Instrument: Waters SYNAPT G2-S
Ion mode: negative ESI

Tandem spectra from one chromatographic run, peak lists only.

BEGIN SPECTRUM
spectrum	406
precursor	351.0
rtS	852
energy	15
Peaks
123.0 ... 7
162.9 ... 5
173.0 ... 5
183.0 ... 4
183.0 ... 10
183.2 ... 5
189.1 ... 11
196.9 ... 5
211.0 ... 8
212.9 ... 5
217.9 ... 5
225.1 ... 8
239.1 ... 6
255.2 ... 7
267.1 ... 5
280.7 ... 5
307.9 ... 5
308.1 ... 7
310.4 ... 5
351.2 ... 43
351.2 ... 10
351.2 ... 100
END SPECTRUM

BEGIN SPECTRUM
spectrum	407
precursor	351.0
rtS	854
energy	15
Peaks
116.9 ... 9
123.0 ... 33
123.0 ... 15
166.0 ... 6
183.0 ... 29
197.0 ... 8
204.0 ... 7
204.0 ... 6
215.9 ... 8
216.8 ... 6
223.1 ... 6
227.1 ... 6
243.2 ... 9
249.7 ... 6
268.5 ... 13
271.2 ... 28
297.9 ... 8
314.5 ... 7
343.3 ... 7
351.2 ... 37
351.2 ... 8
351.2 ... 100
END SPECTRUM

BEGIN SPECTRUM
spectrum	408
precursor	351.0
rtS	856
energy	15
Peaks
123.0 ... 18
151.0 ... 4
172.9 ... 4
183.0 ... 15
192.9 ... 6
197.9 ... 6
217.9 ... 8
225.1 ... 5
263.9 ... 4
271.2 ... 7
271.2 ... 48
274.9 ... 5
275.2 ... 4
276.9 ... 4
279.9 ... 4
283.3 ... 5
316.2 ... 4
328.1 ... 5
337.4 ... 5
338.2 ... 5
351.2 ... 100
351.2 ... 74
END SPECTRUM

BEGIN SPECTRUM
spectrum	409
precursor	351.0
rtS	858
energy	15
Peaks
110.1 ... 4
123.0 ... 20
146.9 ... 7
164.9 ... 6
183.0 ... 13
195.4 ... 5
211.0 ... 5
217.9 ... 4
225.0 ... 4
256.1 ... 5
265.1 ... 4
270.0 ... 7
271.2 ... 21
272.2 ... 6
282.7 ... 6
284.2 ... 5
296.6 ... 4
296.8 ... 8
311.2 ... 5
329.1 ... 5
351.2 ... 100
351.2 ... 80
END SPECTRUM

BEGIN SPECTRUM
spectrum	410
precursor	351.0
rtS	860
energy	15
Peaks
102.9 ... 25
123.0 ... 41
174.9 ... 11
175.0 ... 12
198.0 ... 12
217.0 ... 12
218.9 ... 16
235.2 ... 13
253.2 ... 12
262.9 ... 15
268.8 ... 12
271.1 ... 11
271.2 ... 34
272.2 ... 10
278.5 ... 11
284.2 ... 15
289.1 ... 11
305.8 ... 13
309.5 ... 15
351.2 ... 100
351.2 ... 100
351.2 ... 27
END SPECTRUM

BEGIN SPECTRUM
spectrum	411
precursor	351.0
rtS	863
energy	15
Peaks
102.9 ... 63
103.9 ... 12
118.9 ... 15
123.0 ... 11
130.9 ... 11
146.9 ... 78
174.9 ... 36
174.9 ... 22
183.0 ... 9
190.9 ... 11
190.9 ... 12
192.1 ... 13
204.8 ... 9
218.9 ... 20
236.9 ... 11
262.9 ... 22
271.2 ... 39
295.9 ... 9
309.8 ... 12
337.4 ... 11
351.2 ... 100
351.2 ... 68
END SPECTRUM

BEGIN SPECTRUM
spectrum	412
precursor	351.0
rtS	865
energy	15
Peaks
102.9 ... 100
103.9 ... 17
103.9 ... 9
118.9 ... 10
123.0 ... 7
130.9 ... 16
146.9 ... 49
160.9 ... 7
174.9 ... 24
183.0 ... 22
190.9 ... 8
211.0 ... 16
218.9 ... 22
218.9 ... 7
218.9 ... 7
231.9 ... 11
248.8 ... 7
258.9 ... 8
271.2 ... 7
302.6 ... 8
351.2 ... 31
351.2 ... 11
END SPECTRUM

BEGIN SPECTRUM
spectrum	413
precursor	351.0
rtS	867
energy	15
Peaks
102.9 ... 100
103.9 ... 24
118.9 ... 16
130.9 ... 9
144.1 ... 6
146.9 ... 73
172.9 ... 6
174.9 ... 67
183.2 ... 6
190.9 ... 11
191.9 ... 6
218.9 ... 51
243.1 ... 6
246.5 ... 10
250.9 ... 6
262.9 ... 11
269.9 ... 7
306.8 ... 6
325.5 ... 6
351.2 ... 18
351.2 ... 12
351.2 ... 21
END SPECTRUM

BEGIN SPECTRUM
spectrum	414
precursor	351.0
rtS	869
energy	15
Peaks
102.9 ... 93
103.9 ... 7
118.9 ... 12
143.9 ... 8
146.9 ... 100
164.9 ... 9
174.9 ... 89
190.9 ... 32
190.9 ... 12
195.2 ... 8
197.0 ... 8
216.9 ... 10
217.9 ... 7
218.9 ... 13
218.9 ... 35
236.3 ... 7
240.9 ... 8
246.8 ... 7
271.2 ... 23
322.8 ... 7
351.2 ... 26
351.2 ... 17
END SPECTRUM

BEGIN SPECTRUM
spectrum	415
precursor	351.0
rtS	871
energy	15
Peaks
102.9 ... 100
103.9 ... 27
103.9 ... 10
123.0 ... 8
130.9 ... 22
146.9 ... 84
160.9 ... 10
170.9 ... 7
174.9 ... 67
189.9 ... 9
190.9 ... 8
197.0 ... 10
218.9 ... 71
262.9 ... 13
263.9 ... 8
271.2 ... 10
272.2 ... 8
281.2 ... 7
296.8 ... 9
351.1 ... 8
351.2 ... 48
351.2 ... 26
END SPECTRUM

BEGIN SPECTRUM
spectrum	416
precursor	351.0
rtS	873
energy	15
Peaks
102.9 ... 100
103.9 ... 45
104.0 ... 10
104.9 ... 14
118.9 ... 25
130.9 ... 10
131.0 ... 12
141.1 ... 9
146.9 ... 80
172.9 ... 11
174.9 ... 64
175.9 ... 10
175.9 ... 14
190.9 ... 9
212.0 ... 9
217.9 ... 10
218.9 ... 73
262.9 ... 9
286.0 ... 12
351.2 ... 16
351.2 ... 12
351.3 ... 8
END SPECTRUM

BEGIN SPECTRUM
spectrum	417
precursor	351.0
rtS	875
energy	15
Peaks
101.0 ... 8
102.9 ... 59
103.9 ... 49
118.9 ... 30
130.9 ... 10
146.9 ... 12
146.9 ... 100
153.1 ... 12
172.9 ... 9
172.9 ... 19
174.9 ... 51
175.9 ... 12
176.9 ... 8
190.9 ... 15
192.9 ... 17
194.9 ... 10
206.8 ... 8
215.9 ... 8
218.9 ... 80
222.8 ... 9
289.8 ... 8
351.2 ... 17
END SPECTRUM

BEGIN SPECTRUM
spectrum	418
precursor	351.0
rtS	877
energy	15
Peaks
102.9 ... 14
102.9 ... 58
118.9 ... 7
128.9 ... 13
130.9 ... 21
130.9 ... 8
146.9 ... 100
162.9 ... 10
173.9 ... 13
174.9 ... 65
175.8 ... 8
188.9 ... 13
190.9 ... 9
201.9 ... 8
204.9 ... 8
218.9 ... 40
218.9 ... 12
248.8 ... 9
262.9 ... 9
262.9 ... 7
271.9 ... 7
351.2 ... 9
END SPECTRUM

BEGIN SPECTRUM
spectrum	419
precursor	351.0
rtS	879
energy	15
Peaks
101.0 ... 9
102.9 ... 100
103.9 ... 32
118.9 ... 16
130.9 ... 8
142.9 ... 8
144.9 ... 7
144.9 ... 6
146.9 ... 85
155.9 ... 10
163.0 ... 9
174.9 ... 65
175.9 ... 7
183.0 ... 8
188.9 ... 11
190.9 ... 18
216.9 ... 7
218.9 ... 60
246.8 ... 6
255.1 ... 6
262.9 ... 7
351.2 ... 9
END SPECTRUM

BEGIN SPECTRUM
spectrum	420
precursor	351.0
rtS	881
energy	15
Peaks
101.0 ... 8
102.9 ... 100
103.9 ... 39
118.9 ... 28
130.9 ... 10
146.9 ... 62
163.0 ... 8
174.9 ... 56
175.9 ... 7
182.8 ... 8
183.0 ... 9
189.7 ... 9
190.9 ... 35
218.9 ... 46
221.8 ... 7
235.9 ... 9
238.9 ... 9
247.8 ... 16
262.9 ... 20
265.5 ... 12
291.8 ... 9
329.8 ... 9
END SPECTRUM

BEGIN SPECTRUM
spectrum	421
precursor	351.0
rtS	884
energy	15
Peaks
102.9 ... 78
103.9 ... 12
105.9 ... 6
105.9 ... 7
130.9 ... 12
132.9 ... 9
146.9 ... 100
147.9 ... 7
148.9 ... 13
159.9 ... 7
164.9 ... 7
168.9 ... 6
174.9 ... 63
175.2 ... 6
176.0 ... 9
190.9 ... 9
190.9 ... 11
218.9 ... 62
251.0 ... 6
262.9 ... 26
308.8 ... 13
351.2 ... 7
END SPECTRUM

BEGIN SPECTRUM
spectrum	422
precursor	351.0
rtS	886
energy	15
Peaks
102.9 ... 72
103.9 ... 48
116.9 ... 7
126.7 ... 6
146.9 ... 6
146.9 ... 100
147.9 ... 7
150.2 ... 7
162.9 ... 17
162.9 ... 18
169.4 ... 8
172.9 ... 8
174.9 ... 66
176.9 ... 6
208.1 ... 6
217.9 ... 6
218.9 ... 42
218.9 ... 9
262.9 ... 24
274.4 ... 7
350.8 ... 7
351.2 ... 7
END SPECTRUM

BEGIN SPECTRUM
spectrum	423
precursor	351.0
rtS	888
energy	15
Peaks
101.0 ... 8
102.9 ... 84
103.9 ... 29
106.9 ... 7
132.9 ... 7
144.9 ... 14
146.9 ... 100
166.9 ... 8
174.9 ... 50
176.9 ... 12
187.9 ... 14
190.9 ... 8
204.9 ... 7
216.5 ... 9
218.9 ... 60
231.8 ... 7
235.9 ... 11
247.8 ... 9
262.9 ... 9
275.8 ... 8
315.7 ... 7
318.8 ... 8
END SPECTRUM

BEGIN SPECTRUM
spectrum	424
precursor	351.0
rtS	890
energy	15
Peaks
101.0 ... 9
101.9 ... 14
102.9 ... 48
103.9 ... 16
104.9 ... 10
118.9 ... 13
130.9 ... 33
133.2 ... 12
146.9 ... 100
149.0 ... 15
174.9 ... 52
190.9 ... 19
204.9 ... 22
216.8 ... 13
218.9 ... 72
219.9 ... 8
229.1 ... 10
234.0 ... 8
240.8 ... 8
260.9 ... 9
262.9 ... 12
308.9 ... 9
END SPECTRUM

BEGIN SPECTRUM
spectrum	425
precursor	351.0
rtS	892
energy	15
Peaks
102.9 ... 75
103.9 ... 43
115.0 ... 12
146.9 ... 100
160.9 ... 8
172.9 ... 10
174.9 ... 64
174.9 ... 18
175.1 ... 7
175.8 ... 13
181.1 ... 7
190.9 ... 11
191.0 ... 11
215.9 ... 8
218.9 ... 48
218.9 ... 9
221.9 ... 9
262.8 ... 13
262.9 ... 16
266.9 ... 11
271.2 ... 14
290.8 ... 10
END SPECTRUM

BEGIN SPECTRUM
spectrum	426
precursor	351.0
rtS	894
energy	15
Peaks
102.9 ... 76
103.9 ... 23
106.3 ... 12
118.9 ... 37
130.9 ... 17
136.7 ... 15
146.9 ... 15
146.9 ... 68
147.4 ... 12
154.7 ... 15
174.9 ... 100
176.9 ... 13
179.0 ... 14
188.9 ... 16
189.1 ... 15
190.9 ... 30
208.8 ... 13
218.9 ... 37
262.9 ... 19
300.0 ... 12
307.0 ... 13
313.8 ... 18
END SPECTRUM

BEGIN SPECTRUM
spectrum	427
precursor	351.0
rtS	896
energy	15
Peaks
102.9 ... 100
118.9 ... 9
146.9 ... 54
171.9 ... 10
172.9 ... 29
174.9 ... 8
174.9 ... 22
190.9 ... 8
190.9 ... 15
201.3 ... 8
216.9 ... 9
218.9 ... 15
220.9 ... 11
229.8 ... 7
235.9 ... 8
262.9 ... 22
266.1 ... 7
267.8 ... 12
273.1 ... 7
303.8 ... 8
304.7 ... 11
314.9 ... 8
END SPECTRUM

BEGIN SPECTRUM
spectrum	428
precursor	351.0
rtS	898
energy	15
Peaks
102.9 ... 54
103.9 ... 26
123.0 ... 24
146.9 ... 100
166.9 ... 8
174.9 ... 46
190.9 ... 36
206.9 ... 10
206.9 ... 9
216.9 ... 11
218.9 ... 74
221.5 ... 10
223.9 ... 8
233.9 ... 12
249.9 ... 15
260.8 ... 10
262.9 ... 21
264.9 ... 15
280.9 ... 9
281.8 ... 9
289.8 ... 17
294.7 ... 10
END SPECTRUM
